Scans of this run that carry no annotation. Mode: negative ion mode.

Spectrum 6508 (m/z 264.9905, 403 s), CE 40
strong (>30%): 96.9590 197.1542 216.9890 244.9828 264.9891
medium (5-30%): 178.9921 217.1205 221.1544 225.0001 237.1474
weak (<5%): 79.9570 112.9859 116.9960 128.9960 169.1248 176.9975 194.9895 195.1406 197.0047 204.9928 214.9945 215.1063 235.1347 247.0985 249.1143 251.1271

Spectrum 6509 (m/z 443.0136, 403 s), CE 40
strong (>30%): 102.9556 112.9846 137.0972 220.1021 238.9319 314.9918 329.1731 342.9793 362.9856 382.9888 402.9922 422.9939
medium (5-30%): 92.9946 154.9923 170.9448 214.2607 223.1352 238.9949 240.9912 245.1167 266.9880 274.9949 279.0106 290.9876 300.9908 302.9914 306.9227 307.1947 322.9994 326.9922 335.0006 352.9884 354.9898 356.9830 374.9960 375.1801

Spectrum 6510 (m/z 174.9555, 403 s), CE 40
strong (>30%): 118.9652 146.9603
medium (5-30%): 174.9554
weak (<5%): 160.9760

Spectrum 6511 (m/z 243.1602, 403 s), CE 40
strong (>30%): 146.9603 174.9554 181.1591 225.1493 243.1600
medium (5-30%): 118.9652
weak (<5%): 202.9923

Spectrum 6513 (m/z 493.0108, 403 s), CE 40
strong (>30%): 392.9943 412.9959 433.0031 453.0040 473.0145 493.0038
medium (5-30%): 51.0715 71.9883 112.9850 161.0257 252.9922 288.9409 288.9905 300.9756 301.0135 324.9954 326.9899 346.9926 364.9872 372.9966 385.0130 405.0180

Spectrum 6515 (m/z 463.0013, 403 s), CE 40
strong (>30%): 102.9483 146.9397 152.9969 190.9299 301.0035 314.9908 327.1162 362.9926 383.0006 402.9933 422.9997 443.0044
medium (5-30%): 68.9951 92.9949 112.9852 154.9938 174.9584 266.9878 290.9893 299.0013 326.9924 338.9908 342.9930 354.9847 356.9868 358.9983 395.1833 427.8425

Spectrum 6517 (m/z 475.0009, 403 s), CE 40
strong (>30%): 214.0232 407.2817 414.9948 434.9987 455.0038 475.0015
medium (5-30%): 68.9952 71.9882 118.9447 131.9476 213.9864 214.0593 280.8958 290.9870 300.9754 314.9928 326.9920 335.0016 338.9913 346.9939 354.9863 363.6705 368.9885 374.9973 394.9990 406.9933

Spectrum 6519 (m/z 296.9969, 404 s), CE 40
strong (>30%): 228.9885 256.9881 276.9947 296.9958
medium (5-30%): 160.9774 190.9925 248.9949
weak (<5%): 92.9276 112.9860 116.9960 132.9812 140.9963 149.0103 178.9932 180.9912 188.9989 200.9986 206.9892 209.0047 211.0004 226.9961 230.9887 236.9983 240.9915 253.0554 264.9879 268.9886 279.1978

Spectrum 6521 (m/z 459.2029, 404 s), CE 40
strong (>30%): 300.9690 301.0123 302.9891 330.9884 338.9944 350.9952 352.9903 354.9865 358.9900 378.9984 399.0000 418.9954 439.0025
medium (5-30%): 68.9951 92.9956 112.9861 130.1180 180.8578 204.9926 212.0584 216.9919 240.9914 247.0003 264.9930 266.9886 271.0023 292.9870 298.9985 304.9874 333.0016 335.0079 340.9862 370.9981 391.1458 391.2081 410.9939

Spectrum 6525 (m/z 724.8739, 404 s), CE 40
strong (>30%): 214.0379
medium (5-30%): 112.9852 123.9513 132.0452 300.9706 301.0110 390.3216 463.7842 513.2995

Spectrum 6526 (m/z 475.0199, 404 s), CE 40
strong (>30%): 300.9996 354.9878 374.9947 394.9951 407.2817 414.9959 435.0028 455.0062
medium (5-30%): 123.8294 266.9895 272.2963 278.9911 290.9908 314.9906 326.9904 335.0026 340.9802 347.0063 364.9889 366.9883

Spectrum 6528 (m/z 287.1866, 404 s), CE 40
strong (>30%): 241.1807 266.9842 287.1880
medium (5-30%): 116.9947 141.0916 178.9923 206.9879 216.9894 218.9841 219.1388 220.9843 225.1861 226.9922 238.9943 243.1374 246.9996 259.1328
weak (<5%): 140.9952 154.9921 170.9873 173.1328 175.1495 182.9880 190.9917 192.9889 207.1763 241.1224 275.1270

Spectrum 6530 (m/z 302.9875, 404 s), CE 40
strong (>30%): 216.9889 254.9897 282.9859
medium (5-30%): 92.9955 116.9946 154.9929 166.9257 166.9926 194.9890 214.9926 234.9999 236.9982 242.9906 252.9909 262.9971 283.0089 300.9921
weak (<5%): 140.9955 215.0144 222.9999

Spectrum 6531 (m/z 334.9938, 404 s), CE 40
strong (>30%): 228.9886 266.9855 294.9873 314.9936
medium (5-30%): 116.9955 154.9931 170.9893 178.9949 190.9949 199.0011 216.9893 226.9956 240.9920 244.9839 247.0028 248.9995 264.9951 274.9985 286.9956 301.0014 306.9835
weak (<5%): 92.9950 108.9902 211.0014 218.9883 231.0100 269.0099

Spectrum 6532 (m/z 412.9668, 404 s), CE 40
strong (>30%): 168.9886 218.9861 352.9933 368.9763 372.9979 392.9962
medium (5-30%): 92.9949 118.9926 211.0019 216.9926 228.9929 240.9910 256.9862 264.9936 266.9890 276.9936 278.9896 285.0008 292.9864 300.9798 302.9865 306.9869 309.0016 312.9965 324.9959 326.9917 328.9897 332.9955 344.9841 348.9939 364.9895
weak (<5%): 116.9954 226.9948 297.0003 316.9853 367.1768

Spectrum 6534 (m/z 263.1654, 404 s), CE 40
strong (>30%): 263.1652
medium (5-30%): 202.9920 219.1750 223.0010 235.1701 242.9900
weak (<5%): 128.9962 156.9911 160.0887 162.1064 166.9939 173.1478 176.9971 178.9939 183.0069 186.9999 194.0963 194.9892 195.0064 197.0045 205.1596 206.0970 214.9923 215.8515 215.8768 217.1621 222.9827 235.0001 243.0140 245.1580

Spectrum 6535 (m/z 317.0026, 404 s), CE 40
strong (>30%): 112.9845
medium (5-30%): 180.9724

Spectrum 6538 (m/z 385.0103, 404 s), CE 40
strong (>30%): 112.9846
medium (5-30%): 180.9725 248.9605 364.9941
weak (<5%): 215.0859

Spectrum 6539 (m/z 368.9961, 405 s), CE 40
strong (>30%): 168.9886
medium (5-30%): 118.9915 218.9859 328.9801 348.9907
weak (<5%): 164.9268 288.9865 308.9952

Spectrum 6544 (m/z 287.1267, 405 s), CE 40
strong (>30%): 213.7949 241.1808 266.9905
medium (5-30%): 92.9954 116.9959 141.0926 154.9937 173.1349 178.9944 190.9941 206.9891 207.1773 213.8196 216.9888 218.9860 219.1384 220.9864 225.1858 226.9928 238.9959 241.1246 243.1023 243.1393 247.0002 259.1315 269.1798
weak (<5%): 140.9956 175.1499 202.9954 271.0993 275.1298

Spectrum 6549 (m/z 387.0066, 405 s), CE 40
strong (>30%): 112.9845 213.8665 301.0013 326.9926 346.9906 366.9931
medium (5-30%): 59.0131 92.9952 114.9900 116.9956 140.9964 202.9942 213.8925 214.9940 216.9905 223.0004 238.9954 240.9932 243.0091 252.9915 254.9870 256.9856 259.0027 271.0002 276.9927 278.9911 286.9966 290.9899 298.9966 302.9922 306.9871 316.9870 318.9846 338.9885 341.1109 349.2039

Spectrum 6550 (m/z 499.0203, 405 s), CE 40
strong (>30%): 130.9836 158.9778 213.8587 213.8989 226.9687 300.9843 314.9905 419.0028 439.0021 459.0037 479.0034
medium (5-30%): 57.0337 92.9951 146.9868 170.0056 213.7893 213.8213 213.9345 230.0378 264.9910 279.7279 302.9908 330.9868 350.9996 358.9921 398.9892 451.2111

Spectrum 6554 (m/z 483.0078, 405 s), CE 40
strong (>30%): 214.0111 462.9937 483.0133
medium (5-30%): 135.9892 264.9947 266.9892 278.9196 290.9898 301.0026 318.9856 326.9917 338.9886 342.9853 347.1920 354.9837 356.9817 362.9890 374.9939 382.9969 402.9852 423.0028 443.0042

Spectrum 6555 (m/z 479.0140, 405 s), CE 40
strong (>30%): 213.9331 459.0042 479.0130
medium (5-30%): 92.9958 112.9859 132.9755 199.1905 213.9081 237.1696 238.8703 264.9909 290.9895 292.9877 300.9822 302.1293 302.9880 303.7903 310.9997 312.9930 314.9900 338.9946 342.9860 350.9911 352.9883 358.9965 370.9970 378.9947 390.9941 399.0009 418.9964 438.9973

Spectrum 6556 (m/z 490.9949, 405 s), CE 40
strong (>30%): 78.9583 287.1302 300.9767 314.9906 342.9839 350.9949 362.9915 366.9835 386.9925 390.9904 411.0003 430.9996 451.0004 470.9954
medium (5-30%): 70.9481 76.9605 138.1511 262.0275 274.9970 280.3065 290.9876 316.9889 364.9877 370.9902 382.9998 402.9840 418.4659

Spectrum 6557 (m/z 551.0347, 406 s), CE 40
strong (>30%): 214.1639
medium (5-30%): 142.1227 148.9573 204.8636 214.1426 300.9917 326.9901 346.9957 364.9898 367.0024 387.0070 407.0232 410.9931 431.0005 444.9917 451.0001 470.9967 491.0038 511.0173 531.0106

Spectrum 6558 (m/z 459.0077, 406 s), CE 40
strong (>30%): 399.0042 439.0064 459.0077
medium (5-30%): 89.0391 92.9954 130.9931 154.9927 174.9573 202.9961 264.9936 292.9886 300.9745 302.9924 309.9923 310.9988 314.9919 330.9865 338.9914 340.9930 350.9898 352.9901 354.9861 358.9953 370.9974 378.9978 390.9892 419.0015

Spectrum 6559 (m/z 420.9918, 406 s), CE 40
strong (>30%): 148.9559 264.9935 300.9901 314.9903 320.9998 340.9947 352.9903 361.0054 380.9952 400.9982
medium (5-30%): 52.0383 92.9950 108.9897 120.9620 134.9879 170.9890 190.9926 193.0859 195.1436 216.9459 216.9894 226.0451 252.9910 266.9888 284.9354 288.9902 292.9875 296.9980 312.9925 316.9882 332.9998 353.2370

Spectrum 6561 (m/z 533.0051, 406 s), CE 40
strong (>30%): 59.0130 301.0022 324.9948 473.0057 493.0026 513.0099 533.0121
medium (5-30%): 78.9585 112.9858 120.8626 222.2189 266.9918 302.9884 316.9900 329.0058 351.2186 368.9786 408.9950 429.0033 452.9951

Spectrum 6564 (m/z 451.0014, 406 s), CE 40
strong (>30%): 110.9747 302.9925 326.9921 350.9962 370.9903 390.9935 411.0024 430.9897
medium (5-30%): 68.9949 112.9851 116.9959 134.8426 138.9583 159.9283 178.9487 178.9647 226.9944 240.9910 266.9906 274.9962 278.9890 300.9742 301.0084 314.9900 335.3820 340.9849 342.9842 346.9959 362.9929 364.9869

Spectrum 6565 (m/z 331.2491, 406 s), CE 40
strong (>30%): 331.2539
medium (5-30%): 185.1178 215.1287 240.9895 244.9846 290.9912 310.9966 313.2380
weak (<5%): 116.9953 137.0974 141.0929 166.9936 169.1239 178.9944 194.9889 199.1348 202.9940 204.9912 207.1019 214.9950 216.9919 223.0008 231.1022 242.9903 250.9968 254.9867 262.9978 263.1700 264.9936 266.9893 270.9995 295.2312 300.9767 302.9900 311.2270 313.1825

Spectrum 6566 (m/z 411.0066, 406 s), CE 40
strong (>30%): 215.0258 215.0519 264.9932 300.9935 302.9859 330.9882 350.9941 371.0019 390.9975
medium (5-30%): 61.9615 67.8925 78.9583 92.9953 108.9904 112.9851 126.0167 139.1382 171.1023 179.8107 180.9917 226.9944 228.9897 252.9919 254.9891 266.9892 278.9891 283.0012 304.9866 310.9969 314.9887 322.9978 324.9986 326.9929 340.9884 342.9928 343.2551

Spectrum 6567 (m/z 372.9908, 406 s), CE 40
strong (>30%): 146.9600 174.9556 214.2024 216.9885 264.9937 266.9869 292.9830 304.9148 312.9963 332.9903 352.9943 357.0154
medium (5-30%): 116.9951 192.9906 204.9915 208.9794 214.2282 225.0101 228.9920 240.9892 247.0020 249.0004 285.0010 286.9960 300.9848 302.9924 304.9902 306.9879 324.9969 358.9967

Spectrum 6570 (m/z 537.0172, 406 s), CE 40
strong (>30%): 112.9854 265.1457 301.0078 352.9895 372.9916 456.9998 497.0036 517.0172 537.0114
medium (5-30%): 92.9953 248.9630 332.9929 392.9955 413.0114 416.9944 444.7405 473.9601 486.5883

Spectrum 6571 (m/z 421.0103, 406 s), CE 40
strong (>30%): 148.9561 216.9458 264.9932 284.9343 292.9864 300.9986 312.9952 314.9851 320.9982 340.9936 352.9914 360.9979 380.9880 400.9972
medium (5-30%): 92.9952 112.9855 116.0458 116.9947 118.9920 120.9618 121.8901 154.9928 165.8630 166.9932 174.8327 216.9912 223.0009 266.9888 276.9927 290.9879 316.9932 334.9976 336.9982 352.9408 374.2387

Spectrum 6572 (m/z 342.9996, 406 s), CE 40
strong (>30%): 216.9886 262.9971 283.0046 302.9922 322.9980
medium (5-30%): 68.9952 92.9958 116.9954 118.9928 140.9962 142.9926 171.1026 178.9943 192.9910 193.1248 211.1362 214.9952 215.0156 225.1531 226.9958 228.9919 235.0015 242.9911 244.9850 252.9925 254.9892 256.9848 266.9910 272.9996 274.9953 276.9894 278.9894 292.9872 294.9843 300.9800 314.9930

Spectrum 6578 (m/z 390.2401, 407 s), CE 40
strong (>30%): 390.2401
medium (5-30%): 175.0143 248.1040 372.2290
weak (<5%): 100.0766 232.0872 262.0210 300.9970 305.1750 310.0012 350.0003 350.9907

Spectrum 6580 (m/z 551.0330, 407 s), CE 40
strong (>30%): 217.9575 217.9843 300.9910 326.9903 340.9904 346.9969 387.0085 510.9979 531.0115
medium (5-30%): 78.9820 123.9110 320.6682 407.0135 425.6813

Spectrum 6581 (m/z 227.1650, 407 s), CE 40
strong (>30%): 130.9827 158.9778 227.1651
medium (5-30%): 102.9876 114.9878 140.9948 142.9916 163.0003 178.9921 206.9898 213.9302 213.9566
weak (<5%): 70.9983 86.9935 92.9948 116.9959 176.9976 181.0726 183.1404 187.0015 199.0012 207.0085 209.1568

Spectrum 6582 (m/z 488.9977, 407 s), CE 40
strong (>30%): 148.9565 284.9354 300.9799 428.9956 449.0056 468.9972 488.9977
medium (5-30%): 108.9900 112.9850 120.9617 194.0105 208.9877 216.9462 264.9913 276.9966 314.9911 333.0010 342.9852 353.0085 360.9959 368.9920 388.9918 400.9946 408.9978

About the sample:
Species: Triticum aestivum
Mass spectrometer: Thermo Q Exactive HF-X Orbitrap
Material: grain
Extract: 80% methanol
Strain: Zhoumai 22
Method: negative polarity, C18
Sample: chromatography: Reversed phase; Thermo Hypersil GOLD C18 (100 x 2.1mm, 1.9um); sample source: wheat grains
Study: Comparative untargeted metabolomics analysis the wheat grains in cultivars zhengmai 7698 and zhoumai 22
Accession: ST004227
